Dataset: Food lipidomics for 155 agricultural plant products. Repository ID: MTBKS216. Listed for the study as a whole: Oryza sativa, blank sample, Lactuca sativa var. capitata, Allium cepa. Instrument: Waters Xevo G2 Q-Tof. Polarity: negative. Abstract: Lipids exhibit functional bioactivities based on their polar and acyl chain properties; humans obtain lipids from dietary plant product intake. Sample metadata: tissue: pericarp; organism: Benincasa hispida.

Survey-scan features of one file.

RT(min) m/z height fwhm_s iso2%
2.75 124.046 3.5e2 2 -
2.75 259.817 2.4e2 4 -
2.76 997.571 5.2e2 3 -
2.76 259.813 3.0e2 4 -
2.76 1049.539 2.0e2 2 -
2.77 243.900 3.4e2 1 -
2.77 144.924 2.8e2 2 -
2.77 465.311 2.6e2 3 -
2.77 123.057 1.9e2 5 -
2.77 201.802 2.4e2 3 -
2.78 187.943 2.1e2 2 -
2.78 225.801 1.8e2 3 -
2.78 847.486 4.2e2 1 -
2.79 831.497 4.4e2 3 -
2.79 261.894 3.3e2 4 -
2.80 760.479 4.4e2 2 -
2.80 134.895 2.0e2 4 -
2.80 107.025 2.0e2 10 -
2.80 322.716 3.2e2 3 -
2.80 101.934 2.5e2 1 -
2.80 123.053 2.5e2 3 -
2.81 299.864 4.9e2 1 -
2.81 324.714 2.3e2 2 -
2.81 160.844 2.2e2 4 -
2.82 477.341 2.3e2 3 -
2.83 671.474 6.3e2 2 -
2.83 134.037 1.7e2 5 -
2.83 863.494 1.9e2 3 -
2.83 148.051 1.8e2 2 -
2.84 243.900 5.0e2 2 -
2.84 142.882 4.2e2 3 -
2.84 121.046 3.1e2 2 -
2.84 781.477 5.5e2 2 -
2.84 136.052 2.1e2 2 -
2.84 259.817 1.9e2 2 -
2.85 781.486 4.3e2 2 -
2.86 320.716 2.7e2 2 -
2.86 771.448 2.4e2 2 -
2.86 263.891 1.9e2 2 -
2.86 116.931 1.9e2 5 -
